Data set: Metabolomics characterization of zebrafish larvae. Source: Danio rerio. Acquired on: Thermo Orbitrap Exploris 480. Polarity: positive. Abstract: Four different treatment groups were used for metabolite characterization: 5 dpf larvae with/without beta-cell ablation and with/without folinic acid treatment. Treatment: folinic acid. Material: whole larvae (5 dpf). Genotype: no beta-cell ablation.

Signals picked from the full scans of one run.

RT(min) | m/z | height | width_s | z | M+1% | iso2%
6.38 | 284.100 | 7.9e4 | 5 | - | - | -
6.38 | 86.096 | 7.2e4 | 5 | - | - | -
6.39 | 229.111 | 5.1e5 | 4 | - | - | -
6.39 | 276.070 | 3.7e5 | 7 | 1 | 11 | -
6.39 | 345.192 | 2.0e5 | 3 | - | - | -
6.39 | 337.143 | 1.9e5 | 19 | - | - | -
6.39 | 167.011 | 1.6e5 | 11 | - | - | -
6.39 | 227.070 | 1.0e5 | 9 | - | - | -
6.39 | 202.021 | 8.7e4 | 10 | - | - | -
6.41 | 237.124 | 2.0e5 | 5 | - | - | -
6.41 | 328.134 | 1.4e5 | 7 | - | - | -
6.41 | 288.142 | 1.1e5 | 5 | - | - | -
6.41 | 359.229 | 1.1e5 | 10 | - | - | -
6.41 | 321.086 | 1.0e5 | 6 | - | - | -
6.41 | 246.124 | 9.5e4 | 4 | - | - | -
6.41 | 321.112 | 8.9e4 | 6 | - | - | -
6.42 | 259.086 | 6.7e5 | 7 | - | - | -
6.42 | 156.152 | 2.8e5 | 3 | - | - | -
6.42 | 162.046 | 1.6e5 | 6 | - | - | -
6.42 | 86.096 | 1.0e5 | 5 | - | - | -
6.42 | 73.076 | 7.7e4 | 3 | - | - | -
6.43 | 304.082 | 1.0e5 | 7 | - | - | -
6.43 | 306.153 | 9.6e4 | 6 | - | - | -
6.45 | 214.163 | 2.5e5 | 5 | - | - | -
6.45 | 227.064 | 2.1e5 | 5 | - | - | -
6.45 | 302.196 | 1.5e5 | 9 | - | - | -
6.45 | 153.139 | 1.2e5 | 3 | - | - | -
6.45 | 186.058 | 1.1e5 | 25 | - | - | -
6.45 | 260.222 | 1.0e5 | 21 | - | - | -
6.45 | 205.082 | 7.8e4 | 5 | - | - | -
6.46 | 252.073 | 6.2e5 | 6 | 1 | 9 | -
6.46 | 359.125 | 1.6e5 | 28 | - | - | -
6.46 | 252.109 | 1.6e5 | 23 | - | - | -
6.46 | 274.055 | 1.5e5 | 5 | - | - | -
6.46 | 234.062 | 1.5e5 | 6 | - | - | -
6.46 | 274.238 | 1.4e5 | 18 | - | - | -
6.46 | 209.104 | 1.4e5 | 8 | - | - | -
6.46 | 129.066 | 1.2e5 | 25 | - | - | -
6.46 | 404.145 | 9.3e4 | 5 | - | - | -
6.46 | 172.060 | 8.0e4 | 5 | - | - | -
6.46 | 130.050 | 7.8e4 | 7 | - | - | -
6.46 | 321.066 | 7.8e4 | 5 | - | - | -
6.46 | 264.090 | 7.7e4 | 7 | - | - | -
6.46 | 206.067 | 7.7e4 | 9 | - | - | -
6.46 | 400.119 | 7.0e4 | 10 | - | - | -
6.46 | 558.329 | 6.9e4 | 16 | - | - | -
6.47 | 189.087 | 6.9e5 | 6 | 1 | 8 | -
6.47 | 302.150 | 5.9e5 | 17 | 1 | 16 | -
6.47 | 220.087 | 5.0e5 | 6 | - | - | -
6.47 | 198.105 | 4.0e5 | 7 | - | - | -
6.47 | 136.062 | 3.6e5 | 33 | - | - | -
6.47 | 312.061 | 2.5e5 | 6 | - | - | -
6.47 | 283.110 | 2.4e5 | 8 | - | - | -
6.47 | 305.092 | 2.4e5 | 5 | - | - | -
6.47 | 307.044 | 2.2e5 | 5 | - | - | -
6.47 | 300.075 | 2.2e5 | 7 | - | - | -
6.47 | 159.146 | 1.4e5 | 3 | - | - | -
6.47 | 273.102 | 7.7e4 | 8 | - | - | -
6.47 | 234.145 | 7.1e4 | 9 | - | - | -
6.49 | 278.093 | 2.7e5 | 7 | - | - | -
6.50 | 244.108 | 6.3e5 | 4 | 1 | 14 | -
6.50 | 348.104 | 3.3e5 | 5 | 1 | 14 | -
6.50 | 187.108 | 1.2e5 | 4 | - | - | -
6.50 | 227.043 | 8.8e4 | 6 | - | - | -
6.51 | 425.154 | 1.1e5 | 5 | - | - | -
6.51 | 442.120 | 1.1e5 | 5 | - | - | -
6.51 | 300.116 | 1.1e5 | 6 | - | - | -
6.51 | 145.047 | 9.6e4 | 9 | - | - | -
6.51 | 174.112 | 6.9e4 | 35 | - | - | -
6.51 | 264.217 | 6.8e4 | 23 | - | - | -
6.52 | 314.161 | 4.0e5 | 3 | 1 | 20 | -
6.52 | 149.628 | 1.6e5 | 5 | - | - | -
6.52 | 298.249 | 1.3e5 | 5 | - | - | -
6.52 | 152.047 | 1.2e5 | 7 | - | - | -
6.52 | 447.136 | 1.2e5 | 5 | - | - | -
6.52 | 420.138 | 1.1e5 | 5 | - | - | -
6.52 | 192.159 | 9.9e4 | 3 | - | - | -
6.52 | 298.114 | 7.1e4 | 7 | - | - | -
6.53 | 244.129 | 1.9e5 | 8 | - | - | -
6.54 | 168.052 | 2.7e5 | 7 | - | - | -
6.54 | 246.145 | 1.7e5 | 10 | - | - | -
6.54 | 294.145 | 8.9e4 | 7 | - | - | -
6.54 | 262.130 | 8.0e4 | 12 | - | - | -
6.55 | 153.054 | 5.7e5 | 7 | 1 | 8 | -
6.55 | 273.121 | 2.1e5 | 7 | - | - | -
6.55 | 210.110 | 2.0e5 | 7 | - | - | -
6.55 | 219.134 | 2.0e5 | 10 | - | - | -
6.55 | 186.112 | 1.9e5 | 7 | - | - | -
6.55 | 196.020 | 1.0e5 | 6 | - | - | -
6.55 | 153.041 | 9.1e4 | 7 | - | - | -
6.55 | 177.123 | 8.8e4 | 5 | - | - | -
6.56 | 162.059 | 5.1e5 | 6 | - | - | -
6.56 | 175.036 | 9.7e4 | 7 | - | - | -
6.56 | 637.189 | 9.4e4 | 5 | - | - | -
6.56 | 759.221 | 8.1e4 | 5 | - | - | -
6.56 | 135.030 | 8.0e4 | 6 | - | - | -
6.56 | 761.455 | 7.8e4 | 7 | 1 | 44 | -
6.56 | 255.097 | 7.2e4 | 22 | - | - | -
6.58 | 387.112 | 2.5e5 | 6 | 1 | 22 | -
6.58 | 197.115 | 2.4e5 | 7 | - | - | -
6.58 | 265.075 | 2.0e5 | 8 | - | - | -
6.58 | 655.183 | 1.7e5 | 4 | 1 | 28 | -
6.58 | 163.109 | 1.7e5 | 7 | - | - | -
6.58 | 760.223 | 1.7e5 | 5 | - | - | -
6.58 | 283.129 | 8.0e4 | 7 | - | - | -
6.58 | 184.041 | 7.7e4 | 7 | - | - | -
6.58 | 394.197 | 7.4e4 | 7 | - | - | -
6.59 | 357.177 | 3.1e5 | 5 | 1 | 17 | -
6.59 | 194.118 | 2.3e5 | 39 | - | - | -
6.59 | 279.180 | 1.1e5 | 16 | - | - | -
6.59 | 262.201 | 9.4e4 | 13 | - | - | -
6.59 | 506.207 | 9.3e4 | 5 | - | - | -
6.59 | 526.153 | 8.5e4 | 5 | - | - | -
6.59 | 512.174 | 8.3e4 | 5 | - | - | -
6.59 | 170.129 | 8.0e4 | 38 | - | - | -
6.59 | 341.062 | 7.7e4 | 7 | - | - | -
6.59 | 258.109 | 7.4e4 | 5 | - | - | -
6.60 | 244.154 | 4.0e5 | 6 | 1 | 14 | -
6.60 | 192.138 | 7.8e4 | 4 | - | - | -
6.60 | 217.118 | 7.4e4 | 3 | - | - | -
6.61 | 345.102 | 2.8e5 | 7 | 1 | 28 | -
6.61 | 389.141 | 2.7e5 | 5 | 1 | 16 | 67
6.61 | 235.108 | 2.3e5 | 7 | 1 | 13 | -
6.61 | 218.081 | 1.5e5 | 7 | - | - | -
6.61 | 343.086 | 8.5e4 | 5 | - | - | -
6.62 | 356.147 | 6.1e5 | 4 | 1 | 15 | -
6.62 | 411.125 | 3.9e5 | 5 | - | - | -
6.62 | 526.176 | 2.4e5 | 4 | 1 | 42 | -
6.62 | 306.049 | 1.3e5 | 7 | - | - | -
6.63 | 154.138 | 3.1e5 | 8 | - | - | -
6.63 | 289.176 | 8.4e4 | 6 | - | - | -
6.64 | 282.156 | 6.7e5 | 7 | 1 | 14 | -
6.64 | 402.130 | 4.8e5 | 5 | 1 | 23 | -
6.64 | 202.034 | 3.5e5 | 11 | - | - | -
6.64 | 213.187 | 2.6e5 | 5 | - | - | -
6.64 | 314.208 | 2.1e5 | 8 | 1 | 16 | -
6.64 | 200.197 | 1.5e5 | 32 | - | - | -
6.64 | 93.086 | 7.5e4 | 5 | - | - | -
6.66 | 228.080 | 7.4e5 | 5 | 1 | 12 | -
6.66 | 146.060 | 4.3e5 | 7 | 1 | 12 | -
6.66 | 156.040 | 2.6e5 | 6 | - | - | -
6.66 | 130.065 | 1.2e5 | 8 | - | - | -
6.66 | 200.105 | 9.8e4 | 7 | - | - | -
6.66 | 249.061 | 9.7e4 | 7 | - | - | -
6.66 | 175.086 | 8.9e4 | 5 | - | - | -
6.66 | 178.123 | 8.9e4 | 22 | - | - | -
6.66 | 346.155 | 8.6e4 | 5 | - | - | -
6.66 | 189.068 | 7.4e4 | 5 | - | - | -
6.67 | 158.084 | 4.7e5 | 5 | - | - | -
6.67 | 160.037 | 2.9e5 | 6 | - | - | -
6.67 | 74.096 | 2.5e5 | 137 | - | - | -
6.67 | 206.094 | 2.2e5 | 7 | - | - | -
6.67 | 221.092 | 2.1e5 | 6 | - | - | -
6.67 | 296.149 | 1.8e5 | 6 | - | - | -
6.67 | 409.186 | 1.5e5 | 4 | - | - | -
6.67 | 219.076 | 1.5e5 | 6 | - | - | -
6.67 | 227.079 | 1.2e5 | 7 | - | - | -
6.67 | 243.053 | 1.2e5 | 5 | - | - | -
6.67 | 228.098 | 1.0e5 | 9 | - | - | -
6.67 | 287.088 | 9.9e4 | 6 | - | - | -
6.68 | 239.090 | 3.8e5 | 8 | - | - | -
6.68 | 170.060 | 2.0e5 | 7 | - | - | -
6.68 | 475.180 | 2.0e5 | 7 | 1 | 25 | -
6.68 | 346.055 | 1.7e5 | 8 | - | - | -
6.68 | 218.128 | 1.7e5 | 6 | - | - | -
6.68 | 198.062 | 1.5e5 | 8 | - | - | -
6.68 | 282.057 | 1.2e5 | 7 | - | - | -
6.68 | 160.076 | 1.1e5 | 7 | - | - | -
6.68 | 176.011 | 8.7e4 | 7 | - | - | -
6.69 | 497.163 | 6.3e5 | 6 | 1 | 20 | -
6.69 | 220.083 | 5.1e5 | 7 | 1 | 11 | -
6.69 | 157.076 | 4.3e5 | 6 | 1 | 11 | -
6.69 | 307.144 | 2.9e5 | 4 | 1 | 24 | -
6.69 | 89.620 | 1.5e5 | 12 | - | - | -
6.69 | 144.081 | 1.4e5 | 7 | - | - | -
6.69 | 261.072 | 1.1e5 | 8 | - | - | -
6.69 | 194.067 | 9.0e4 | 7 | - | - | -
6.69 | 189.068 | 8.3e4 | 3 | - | - | -
6.69 | 194.092 | 8.2e4 | 5 | - | - | -
6.69 | 132.081 | 7.6e4 | 7 | - | - | -
6.69 | 320.084 | 7.4e4 | 8 | - | - | -
6.69 | 715.203 | 7.0e4 | 7 | - | - | -
6.69 | 257.259 | 6.9e4 | 15 | - | - | -
6.70 | 167.083 | 1.9e5 | 6 | - | - | -
6.70 | 403.172 | 1.7e5 | 5 | - | - | -
6.70 | 716.206 | 1.7e5 | 5 | - | - | -
6.70 | 262.119 | 1.5e5 | 5 | - | - | -
6.70 | 248.077 | 9.5e4 | 7 | - | - | -
6.71 | 178.134 | 4.4e5 | 5 | 1 | 13 | -
6.71 | 274.176 | 9.7e4 | 5 | - | - | -
6.71 | 375.098 | 7.4e4 | 9 | - | - | -
6.71 | 388.135 | 7.4e4 | 5 | - | - | -
6.71 | 188.092 | 6.9e4 | 9 | - | - | -
6.72 | 176.113 | 5.4e5 | 8 | - | - | -
6.72 | 149.060 | 4.2e5 | 7 | - | - | -
6.72 | 252.073 | 3.3e5 | 8 | - | - | -
6.72 | 77.091 | 2.4e5 | 13 | - | - | -
6.72 | 167.083 | 2.3e5 | 4 | - | - | -
6.72 | 277.053 | 2.3e5 | 7 | - | - | -
6.72 | 103.054 | 2.1e5 | 7 | - | - | -
6.72 | 89.107 | 1.9e5 | 24 | - | - | -
6.72 | 278.047 | 1.6e5 | 8 | - | - | -
6.72 | 190.086 | 1.3e5 | 7 | - | - | -
6.72 | 107.049 | 1.0e5 | 7 | - | - | -
6.72 | 441.136 | 1.0e5 | 4 | - | - | -
6.72 | 369.112 | 1.0e5 | 5 | 1 | 29 | -
6.72 | 245.060 | 8.4e4 | 6 | - | - | -
6.72 | 188.176 | 8.3e4 | 26 | - | - | -
6.72 | 181.060 | 8.3e4 | 6 | - | - | -
6.72 | 147.113 | 7.8e4 | 10 | - | - | -
6.72 | 207.113 | 7.3e4 | 8 | - | - | -
6.72 | 104.071 | 7.2e4 | 37 | - | - | -
6.73 | 519.220 | 4.2e5 | 5 | 1 | 29 | -
6.73 | 95.115 | 2.5e5 | 16 | - | - | -
6.73 | 131.049 | 1.8e5 | 7 | - | - | -
6.73 | 239.113 | 1.6e5 | 6 | - | - | -
6.73 | 379.149 | 1.5e5 | 6 | - | - | -
6.73 | 301.096 | 1.2e5 | 7 | - | - | -
6.73 | 541.203 | 1.0e5 | 5 | - | - | -
6.73 | 196.047 | 7.5e4 | 5 | - | - | -
6.75 | 330.202 | 3.6e5 | 10 | 1 | 15 | -
6.75 | 116.071 | 1.5e5 | 19 | - | - | -
6.76 | 224.092 | 2.4e5 | 7 | - | - | -
6.76 | 292.166 | 8.4e4 | 7 | - | - | -
6.76 | 439.169 | 7.8e4 | 7 | - | - | -
6.76 | 302.105 | 7.5e4 | 6 | - | - | -
6.77 | 256.114 | 7.3e5 | 6 | - | - | -
6.77 | 256.090 | 6.3e5 | 11 | 1 | 18 | -
6.77 | 136.087 | 6.0e5 | 4 | - | - | -
6.77 | 266.075 | 3.9e5 | 5 | 1 | 13 | -
6.77 | 166.079 | 3.8e5 | 3 | - | - | -
6.77 | 278.096 | 3.4e5 | 5 | - | - | -
6.77 | 112.051 | 3.2e5 | 7 | - | - | -
6.77 | 259.086 | 2.8e5 | 8 | - | - | -
6.77 | 119.055 | 1.8e5 | 6 | - | - | -
6.77 | 255.111 | 1.5e5 | 5 | - | - | -
6.77 | 430.162 | 1.5e5 | 11 | - | - | -
6.77 | 210.050 | 1.2e5 | 8 | - | - | -
6.77 | 282.049 | 1.2e5 | 5 | - | - | -
6.77 | 294.070 | 1.2e5 | 5 | - | - | -
6.77 | 274.055 | 1.0e5 | 6 | - | - | -
6.77 | 352.184 | 9.3e4 | 9 | - | - | -
6.77 | 499.199 | 8.3e4 | 3 | - | - | -
6.78 | 297.102 | 6.8e5 | 6 | 1 | 13 | -
6.78 | 204.044 | 2.9e5 | 6 | - | - | -
6.78 | 175.119 | 2.0e5 | 14 | - | - | -
6.78 | 72.081 | 2.0e5 | 31 | - | - | -
6.78 | 276.181 | 1.7e5 | 5 | - | - | -
6.78 | 408.180 | 1.0e5 | 14 | - | - | -
6.78 | 450.245 | 1.0e5 | 5 | - | - | -
6.78 | 176.139 | 9.9e4 | 7 | - | - | -
6.78 | 335.128 | 9.7e4 | 5 | - | - | -
6.78 | 161.129 | 9.0e4 | 11 | - | - | -
6.79 | 139.119 | 7.0e5 | 13 | - | - | -
6.79 | 133.099 | 2.5e5 | 6 | - | - | -
6.79 | 273.049 | 2.3e5 | 4 | - | - | -
6.79 | 255.119 | 2.3e5 | 6 | - | - | -
6.79 | 342.170 | 1.2e5 | 5 | - | - | -
6.79 | 416.262 | 1.2e5 | 3 | - | - | -
6.79 | 122.081 | 1.1e5 | 30 | - | - | -
6.79 | 233.150 | 9.2e4 | 13 | - | - | -
6.79 | 267.095 | 8.6e4 | 5 | - | - | -
6.79 | 326.192 | 8.0e4 | 5 | - | - | -
6.79 | 271.097 | 7.6e4 | 3 | - | - | -
6.79 | 176.066 | 7.4e4 | 5 | - | - | -
6.79 | 89.731 | 7.1e4 | 11 | - | - | -
6.80 | 257.075 | 4.8e5 | 5 | 1 | 8 | -
6.80 | 126.066 | 3.0e5 | 5 | - | - | -
6.80 | 296.124 | 1.0e5 | 5 | - | - | -
6.80 | 345.187 | 7.2e4 | 5 | - | - | -
6.81 | 256.104 | 4.5e5 | 5 | 1 | 9 | -
6.81 | 317.230 | 1.7e5 | 16 | - | - | -
6.81 | 211.069 | 1.5e5 | 4 | - | - | -
6.81 | 405.123 | 9.9e4 | 7 | - | - | -
6.81 | 366.187 | 8.8e4 | 5 | 1 | 30 | -
6.81 | 220.087 | 7.0e4 | 4 | - | - | -
6.82 | 272.099 | 2.3e5 | 8 | - | - | -
6.82 | 230.158 | 1.9e5 | 16 | - | - | -
6.82 | 189.087 | 1.8e5 | 5 | - | - | -
6.82 | 450.106 | 1.6e5 | 6 | - | - | -
6.82 | 198.104 | 1.6e5 | 3 | - | - | -
6.82 | 290.134 | 1.4e5 | 8 | - | - | -
6.82 | 359.229 | 1.2e5 | 5 | - | - | -
6.82 | 379.104 | 9.3e4 | 7 | - | - | -
6.82 | 363.126 | 7.0e4 | 5 | - | - | -
6.84 | 369.123 | 2.5e5 | 5 | 1 | 18 | -
6.84 | 288.117 | 1.3e5 | 3 | - | - | -
6.84 | 85.076 | 1.0e5 | 3 | - | - | -
6.85 | 284.233 | 5.4e5 | 10 | 1 | 15 | 7
6.85 | 142.620 | 2.6e5 | 7 | - | - | -
6.85 | 169.036 | 1.4e5 | 5 | - | - | -
6.85 | 131.069 | 6.9e4 | 57 | - | - | -
6.86 | 275.160 | 5.1e5 | 5 | 1 | 12 | -
6.86 | 219.134 | 2.3e5 | 7 | - | - | -
6.86 | 292.053 | 1.7e5 | 5 | - | - | -
6.86 | 347.117 | 1.6e5 | 7 | 1 | 20 | -
6.86 | 147.115 | 8.8e4 | 4 | - | - | -
6.87 | 280.090 | 2.8e5 | 5 | - | - | -
6.87 | 241.082 | 2.6e5 | 5 | - | - | -
6.87 | 413.142 | 1.3e5 | 5 | - | - | -
6.87 | 286.086 | 9.0e4 | 4 | - | - | -
6.87 | 242.075 | 8.0e4 | 8 | - | - | -
6.88 | 133.061 | 6.8e5 | 5 | - | - | -
6.88 | 149.080 | 5.5e5 | 5 | - | - | -
6.88 | 389.203 | 3.2e5 | 5 | 1 | 17 | -
6.88 | 277.097 | 9.4e4 | 5 | - | - | -
6.88 | 228.129 | 8.3e4 | 5 | - | - | -
6.89 | 189.123 | 4.6e5 | 7 | - | - | -
6.89 | 306.081 | 3.6e5 | 5 | 1 | 12 | -
6.89 | 203.139 | 3.6e5 | 10 | 1 | 15 | -
6.89 | 288.112 | 1.7e5 | 3 | - | - | -
6.89 | 374.229 | 1.5e5 | 13 | - | - | -
6.89 | 124.024 | 1.4e5 | 46 | - | - | -
6.89 | 153.054 | 8.6e4 | 4 | - | - | -
6.89 | 186.112 | 8.6e4 | 6 | - | - | -
6.89 | 477.237 | 7.4e4 | 4 | - | - | -
6.90 | 311.098 | 3.5e5 | 5 | - | - | -
6.90 | 142.035 | 2.3e5 | 47 | - | - | -
6.90 | 110.071 | 1.8e5 | 3 | - | - | -
6.90 | 322.055 | 9.7e4 | 5 | - | - | -
6.90 | 175.071 | 9.3e4 | 3 | - | - | -
6.90 | 327.072 | 8.1e4 | 5 | - | - | -
6.90 | 305.108 | 7.5e4 | 3 | - | - | -
6.92 | 475.276 | 3.4e5 | 5 | 1 | 21 | -
6.92 | 82.052 | 2.7e5 | 3 | - | - | -
6.92 | 307.177 | 1.5e5 | 5 | - | - | -
6.92 | 199.001 | 1.1e5 | 49 | - | - | -
6.92 | 199.144 | 1.0e5 | 7 | - | - | -
6.92 | 371.084 | 8.7e4 | 15 | - | - | -
6.92 | 199.060 | 7.2e4 | 3 | - | - | -
6.92 | 230.139 | 6.9e4 | 4 | - | - | -
6.93 | 224.092 | 2.9e5 | 6 | - | - | -
6.93 | 204.028 | 2.3e5 | 5 | - | - | -
6.93 | 111.055 | 1.9e5 | 6 | - | - | -
6.93 | 158.129 | 1.8e5 | 12 | - | - | -
6.93 | 353.120 | 1.6e5 | 4 | - | - | -
6.93 | 132.098 | 1.3e5 | 7 | - | - | -
6.93 | 130.086 | 1.3e5 | 11 | - | - | -
6.93 | 357.114 | 1.3e5 | 4 | - | - | -
6.93 | 120.066 | 1.2e5 | 6 | - | - | -
6.93 | 168.102 | 1.0e5 | 4 | - | - | -
6.93 | 175.062 | 9.7e4 | 5 | - | - | -
6.93 | 330.141 | 9.0e4 | 3 | - | - | -
6.93 | 894.982 | 8.9e4 | 3 | - | - | -
6.93 | 151.075 | 8.7e4 | 5 | - | - | -
6.93 | 221.092 | 7.6e4 | 6 | - | - | -
6.94 | 164.057 | 6.7e5 | 7 | 1 | 13 | -
6.94 | 119.082 | 4.6e5 | 4 | - | - | -
6.94 | 498.243 | 2.0e5 | 5 | - | - | -
6.94 | 167.070 | 1.7e5 | 7 | - | - | -
6.94 | 385.135 | 1.7e5 | 5 | - | - | -
6.94 | 334.128 | 1.6e5 | 7 | - | - | -
6.94 | 316.162 | 1.5e5 | 3 | - | - | -
6.94 | 92.110 | 1.1e5 | 15 | - | - | -
6.94 | 83.086 | 1.0e5 | 3 | - | - | -
6.94 | 461.261 | 9.8e4 | 9 | - | - | -
6.94 | 204.085 | 9.6e4 | 16 | - | - | -
6.95 | 256.141 | 3.0e5 | 4 | - | - | -
6.95 | 363.153 | 2.6e5 | 5 | - | - | -
6.95 | 224.125 | 2.3e5 | 4 | - | - | -
6.95 | 242.051 | 1.9e5 | 5 | - | - | -
6.95 | 503.193 | 1.3e5 | 5 | - | - | -
6.95 | 360.213 | 1.2e5 | 5 | - | - | -
6.95 | 439.118 | 1.1e5 | 5 | - | - | -
6.95 | 170.081 | 1.1e5 | 11 | - | - | -
6.95 | 385.183 | 8.6e4 | 5 | - | - | -
6.95 | 95.060 | 8.2e4 | 3 | - | - | -
6.96 | 417.152 | 1.9e5 | 3 | - | - | -
6.96 | 153.090 | 9.8e4 | 4 | - | - | -
6.97 | 181.028 | 6.7e5 | 46 | 1 | 10 | -
6.97 | 280.078 | 3.8e5 | 5 | - | - | -
6.97 | 216.080 | 2.0e5 | 5 | - | - | -
6.97 | 244.093 | 1.7e5 | 5 | - | - | -
6.97 | 296.056 | 1.6e5 | 4 | - | - | -
6.97 | 395.168 | 1.6e5 | 5 | - | - | -
6.97 | 165.065 | 9.1e4 | 5 | - | - | -
6.97 | 83.060 | 7.7e4 | 4 | - | - | -
6.97 | 154.097 | 7.4e4 | 4 | - | - | -
6.98 | 278.065 | 6.5e5 | 4 | - | - | -
6.98 | 196.083 | 4.7e5 | 5 | - | - | -
6.98 | 276.071 | 4.4e5 | 7 | - | - | -
6.98 | 437.190 | 4.3e5 | 4 | 1 | 22 | -
6.98 | 118.079 | 3.8e5 | 4 | - | - | -
6.98 | 417.135 | 3.3e5 | 5 | 1 | 29 | -
6.98 | 167.048 | 2.7e5 | 35 | - | - | -
6.98 | 222.098 | 2.0e5 | 5 | - | - | -
6.98 | 166.052 | 1.8e5 | 43 | - | - | -
6.98 | 158.012 | 1.7e5 | 30 | - | - | -
6.98 | 148.043 | 1.2e5 | 6 | - | - | -
6.98 | 433.114 | 1.1e5 | 3 | - | - | -
6.98 | 292.044 | 1.0e5 | 7 | - | - | -
6.99 | 501.194 | 3.2e5 | 3 | - | - | -
6.99 | 210.062 | 2.8e5 | 6 | - | - | -
6.99 | 574.288 | 2.6e5 | 6 | - | - | -
6.99 | 241.106 | 2.6e5 | 5 | - | - | -
6.99 | 194.067 | 1.9e5 | 7 | - | - | -
6.99 | 260.076 | 1.6e5 | 5 | - | - | -
6.99 | 158.118 | 1.4e5 | 6 | - | - | -
6.99 | 427.156 | 1.1e5 | 4 | - | - | -
6.99 | 378.136 | 8.1e4 | 8 | - | - | -
